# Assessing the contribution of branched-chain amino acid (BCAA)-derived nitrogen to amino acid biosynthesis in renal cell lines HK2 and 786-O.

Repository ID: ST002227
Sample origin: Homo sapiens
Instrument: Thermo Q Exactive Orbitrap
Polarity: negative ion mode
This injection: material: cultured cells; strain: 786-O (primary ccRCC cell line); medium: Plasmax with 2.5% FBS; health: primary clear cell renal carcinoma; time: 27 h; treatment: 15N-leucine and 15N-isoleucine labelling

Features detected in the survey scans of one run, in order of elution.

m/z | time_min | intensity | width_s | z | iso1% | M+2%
167.931 | 3.14 | 1.4e5 | 17 | - | - | -
84.951 | 3.14 | 1.2e5 | 17 | - | - | -
219.141 | 3.14 | 5.6e4 | 66 | - | - | -
329.084 | 3.14 | 4.8e4 | 10 | - | - | -
160.061 | 3.16 | 5.4e5 | 10 | - | - | -
400.867 | 3.16 | 1.4e5 | 41 | - | - | -
330.860 | 3.16 | 5.5e4 | 39 | - | - | -
197.031 | 3.18 | 6.7e5 | 39 | - | - | -
228.931 | 3.18 | 3.9e5 | 143 | - | - | -
162.959 | 3.18 | 3.1e5 | 188 | - | - | -
334.895 | 3.18 | 2.6e5 | 40 | - | - | -
196.028 | 3.18 | 6.1e4 | 17 | - | - | -
328.878 | 3.18 | 5.4e4 | 32 | - | - | -
244.905 | 3.18 | 5.3e4 | 124 | - | - | -
332.858 | 3.18 | 5.1e4 | 29 | - | - | -
85.029 | 3.21 | 2.2e5 | 13 | - | - | -
125.900 | 3.21 | 2.0e5 | 8 | - | - | -
272.882 | 3.23 | 1.9e5 | 46 | - | - | -
252.883 | 3.23 | 1.3e5 | 42 | - | - | -
195.905 | 3.23 | 1.2e5 | 46 | - | - | -
181.050 | 3.23 | 1.2e5 | 17 | - | - | -
310.901 | 3.23 | 9.6e4 | 28 | - | - | -
149.060 | 3.23 | 6.8e4 | 214 | - | - | -
377.982 | 3.25 | 4.9e4 | 131 | - | - | -
343.071 | 3.27 | 5.5e4 | 14 | - | - | -
232.924 | 3.29 | 6.5e5 | 39 | - | - | -
105.936 | 3.29 | 6.4e5 | 19 | - | - | -
154.947 | 3.29 | 6.2e5 | 15 | - | - | -
173.957 | 3.29 | 3.2e5 | 39 | 1 | 16 | -
112.051 | 3.29 | 3.0e5 | 6 | - | - | -
174.954 | 3.29 | 2.1e5 | 39 | - | - | -
294.903 | 3.29 | 1.9e5 | 53 | - | - | -
80.917 | 3.29 | 1.5e5 | 35 | - | - | -
233.923 | 3.29 | 9.9e4 | 29 | - | - | -
292.891 | 3.29 | 5.5e4 | 21 | - | - | -
272.921 | 3.29 | 5.4e4 | 134 | - | - | -
109.052 | 3.29 | 5.0e4 | 27 | - | - | -
123.902 | 3.31 | 6.9e5 | 15 | - | - | -
85.029 | 3.31 | 2.0e5 | 6 | - | - | -
254.881 | 3.31 | 1.4e5 | 42 | - | - | -
312.913 | 3.31 | 8.5e4 | 123 | - | - | -
155.946 | 3.31 | 6.7e4 | 36 | - | - | -
234.921 | 3.31 | 6.5e4 | 30 | - | - | -
196.902 | 3.31 | 4.7e4 | 18 | - | - | -
156.963 | 3.34 | 2.6e5 | 15 | - | - | -
264.160 | 3.34 | 7.1e4 | 207 | - | - | -
202.071 | 3.34 | 5.8e4 | 10 | - | - | -
310.877 | 3.34 | 4.8e4 | 43 | - | - | -
152.035 | 3.36 | 2.4e5 | 76 | - | - | -
76.970 | 3.36 | 2.1e5 | 40 | - | - | -
187.041 | 3.36 | 1.9e5 | 17 | - | - | -
206.949 | 3.36 | 1.1e5 | 187 | - | - | -
268.924 | 3.36 | 7.1e4 | 71 | - | - | -
94.029 | 3.36 | 7.0e4 | 199 | - | - | -
440.859 | 3.36 | 4.7e4 | 36 | - | - | -
188.939 | 3.40 | 1.6e5 | 188 | - | - | -
121.029 | 3.42 | 7.1e5 | 74 | - | - | -
138.019 | 3.44 | 6.3e5 | 32 | - | - | -
236.952 | 3.44 | 6.2e4 | 35 | - | - | -
235.953 | 3.46 | 5.9e5 | 43 | - | - | -
125.900 | 3.46 | 2.2e5 | 15 | - | - | -
219.166 | 3.46 | 8.1e4 | 26 | - | - | -
140.978 | 3.48 | 9.3e4 | 188 | - | - | -
116.959 | 3.48 | 6.6e4 | 194 | - | - | -
129.019 | 3.53 | 1.1e5 | 66 | - | - | -
101.980 | 3.53 | 9.6e4 | 31 | - | - | -
314.930 | 3.53 | 5.6e4 | 32 | - | - | -
208.118 | 3.55 | 7.1e4 | 13 | - | - | -
94.993 | 3.55 | 6.6e4 | 44 | - | - | -
163.896 | 3.55 | 6.3e4 | 67 | - | - | -
125.900 | 3.57 | 2.5e5 | 10 | - | - | -
115.003 | 3.57 | 2.0e5 | 34 | - | - | -
201.012 | 3.57 | 6.7e4 | 22 | - | - | -
148.970 | 3.57 | 5.6e4 | 18 | - | - | -
76.970 | 3.59 | 2.0e5 | 6 | - | - | -
165.894 | 3.62 | 5.3e4 | 76 | - | - | -
249.048 | 3.64 | 5.7e5 | 13 | 1 | 9 | -
129.032 | 3.64 | 3.0e5 | 6 | - | - | -
375.999 | 3.64 | 7.8e4 | 17 | - | - | -
140.010 | 3.64 | 5.0e4 | 14 | - | - | -
116.035 | 3.66 | 7.7e5 | 23 | - | - | -
351.132 | 3.66 | 2.4e5 | 12 | 1 | 17 | -
115.003 | 3.66 | 2.3e5 | 12 | - | - | -
147.044 | 3.66 | 1.3e5 | 9 | - | - | -
306.057 | 3.66 | 9.3e4 | 13 | - | - | -
481.963 | 3.66 | 5.7e4 | 17 | - | - | -
135.066 | 3.68 | 3.8e5 | 13 | - | - | -
338.036 | 3.68 | 2.3e5 | 14 | 1 | 16 | -
141.923 | 3.68 | 1.4e5 | 82 | - | - | -
91.040 | 3.68 | 9.6e4 | 24 | - | - | -
415.992 | 3.68 | 6.6e4 | 14 | - | - | -
310.028 | 3.68 | 5.5e4 | 15 | - | - | -
248.053 | 3.70 | 1.2e5 | 18 | - | - | -
129.038 | 3.72 | 2.3e5 | 9 | - | - | -
204.063 | 3.72 | 1.7e5 | 18 | 1 | 11 | -
126.905 | 3.72 | 9.8e4 | 29 | - | - | -
313.930 | 3.74 | 3.3e5 | 62 | - | - | -
315.095 | 3.74 | 6.9e4 | 15 | - | - | -
196.028 | 3.74 | 5.9e4 | 23 | - | - | -
215.837 | 3.77 | 5.2e4 | 30 | - | - | -
129.038 | 3.79 | 3.8e5 | 6 | - | - | -
111.020 | 3.81 | 2.7e5 | 13 | - | - | -
76.970 | 3.83 | 2.0e5 | 14 | - | - | -
213.012 | 3.85 | 2.1e5 | 21 | - | - | -
98.024 | 3.85 | 2.1e5 | 12 | - | - | -
150.017 | 3.85 | 1.9e5 | 21 | - | - | -
220.766 | 3.85 | 9.8e4 | 30 | - | - | -
190.009 | 3.85 | 5.4e4 | 22 | - | - | -
130.095 | 3.85 | 5.2e4 | 105 | - | - | -
154.947 | 3.90 | 6.0e5 | 14 | - | - | -
89.024 | 3.90 | 3.6e5 | 12 | - | - | -
111.020 | 3.90 | 3.4e5 | 5 | - | - | -
155.009 | 3.90 | 3.1e5 | 18 | - | - | -
125.900 | 3.90 | 2.6e5 | 15 | - | - | -
302.000 | 3.90 | 2.2e5 | 22 | - | - | -
176.817 | 3.90 | 1.7e5 | 64 | - | - | -
156.007 | 3.90 | 9.1e4 | 21 | - | - | -
206.046 | 3.90 | 7.1e4 | 162 | - | - | -
94.993 | 3.90 | 6.3e4 | 6 | - | - | -
255.981 | 3.90 | 5.1e4 | 21 | - | - | -
112.017 | 3.92 | 7.3e4 | 22 | - | - | -
217.082 | 3.92 | 6.2e4 | 24 | - | - | -
222.764 | 3.94 | 2.0e5 | 54 | - | - | -
140.986 | 3.94 | 8.8e4 | 23 | - | - | -
146.965 | 3.96 | 6.3e5 | 13 | - | - | -
180.812 | 3.96 | 1.3e5 | 52 | - | - | -
177.033 | 3.98 | 6.3e4 | 31 | - | - | -
125.900 | 4.00 | 2.7e5 | 24 | - | - | -
132.923 | 4.00 | 1.3e5 | 165 | - | - | -
131.090 | 4.00 | 6.8e4 | 8 | - | - | -
105.936 | 4.02 | 6.3e5 | 41 | - | - | -
129.092 | 4.02 | 4.6e5 | 57 | - | - | -
235.081 | 4.02 | 1.7e5 | 24 | - | - | -
78.919 | 4.02 | 1.5e5 | 67 | - | - | -
141.923 | 4.02 | 1.3e5 | 46 | - | - | -
103.015 | 4.02 | 6.3e4 | 13 | - | - | -
244.984 | 4.02 | 4.9e4 | 8 | - | - | -
208.028 | 4.05 | 2.6e5 | 23 | 1 | 10 | -
132.867 | 4.07 | 1.0e5 | 82 | - | - | -
123.902 | 4.09 | 7.5e5 | 49 | - | - | -
173.081 | 4.09 | 8.2e4 | 50 | - | - | -
301.071 | 4.09 | 6.4e4 | 163 | - | - | -
144.975 | 4.11 | 3.0e5 | 99 | - | - | -
134.864 | 4.11 | 6.8e4 | 81 | - | - | -
144.030 | 4.11 | 5.9e4 | 26 | - | - | -
98.024 | 4.13 | 2.9e5 | 14 | - | - | -
116.035 | 4.13 | 2.9e5 | 28 | - | - | -
156.066 | 4.13 | 8.5e4 | 108 | - | - | -
320.010 | 4.15 | 1.7e5 | 25 | 1 | 19 | -
285.157 | 4.15 | 1.5e5 | 17 | - | - | -
138.019 | 4.17 | 6.9e5 | 17 | - | - | -
215.066 | 4.17 | 1.1e5 | 41 | - | - | -
216.061 | 4.17 | 7.8e4 | 21 | - | - | -
127.040 | 4.17 | 5.6e4 | 194 | - | - | -
305.049 | 4.19 | 2.8e5 | 36 | - | - | -
284.160 | 4.19 | 1.7e5 | 17 | 1 | 10 | 15
121.029 | 4.22 | 7.0e5 | 8 | - | - | -
210.043 | 4.22 | 9.0e4 | 28 | - | - | -
131.079 | 4.22 | 4.8e4 | 21 | - | - | -
138.019 | 4.24 | 6.6e5 | 17 | - | - | -
170.996 | 4.24 | 4.3e5 | 36 | - | - | -
231.023 | 4.24 | 2.1e5 | 32 | - | - | -
124.991 | 4.24 | 1.8e5 | 23 | - | - | -
104.035 | 4.24 | 6.4e4 | 19 | - | - | -
98.024 | 4.26 | 2.7e5 | 81 | - | - | -
187.072 | 4.26 | 7.1e4 | 31 | - | - | -
168.027 | 4.26 | 6.5e4 | 31 | - | - | -
189.040 | 4.26 | 4.7e4 | 22 | - | - | -
160.061 | 4.28 | 6.6e4 | 23 | - | - | -
219.166 | 4.28 | 6.4e4 | 16 | - | - | -
171.076 | 4.30 | 1.6e5 | 42 | - | - | -
219.163 | 4.30 | 8.5e4 | 89 | - | - | -
94.993 | 4.30 | 6.4e4 | 10 | - | - | -
76.970 | 4.32 | 2.3e5 | 34 | - | - | -
85.029 | 4.32 | 2.3e5 | 66 | - | - | -
192.033 | 4.32 | 1.5e5 | 30 | - | - | -
121.029 | 4.34 | 7.1e5 | 37 | - | - | -
144.975 | 4.34 | 2.8e5 | 99 | - | - | -
152.035 | 4.34 | 2.2e5 | 62 | - | - | -
164.035 | 4.34 | 1.6e5 | 123 | - | - | -
219.183 | 4.39 | 8.4e4 | 162 | - | - | -
277.143 | 4.39 | 5.4e4 | 128 | - | - | -
154.947 | 4.41 | 8.2e5 | 34 | - | - | -
171.138 | 4.41 | 4.7e5 | 120 | - | - | -
156.943 | 4.41 | 8.8e4 | 188 | - | - | -
174.961 | 4.41 | 6.3e4 | 104 | - | - | -
93.019 | 4.41 | 5.6e4 | 147 | - | - | -
227.071 | 4.41 | 5.3e4 | 37 | - | - | -
116.071 | 4.43 | 2.3e5 | 19 | - | - | -
195.905 | 4.43 | 1.5e5 | 127 | - | - | -
109.052 | 4.43 | 6.0e4 | 105 | - | - | -
178.071 | 4.45 | 2.7e5 | 18 | 1 | 9 | -
129.092 | 4.47 | 4.7e5 | 5 | - | - | -
170.079 | 4.47 | 9.4e4 | 37 | - | - | -
168.049 | 4.47 | 9.0e4 | 194 | - | - | -
283.163 | 4.47 | 5.4e4 | 18 | - | - | -
192.911 | 4.47 | 5.0e4 | 58 | - | - | -
123.902 | 4.50 | 7.8e5 | 32 | - | - | -
170.996 | 4.50 | 4.8e5 | 40 | 1 | 4 | -
174.954 | 4.50 | 2.8e5 | 112 | - | - | -
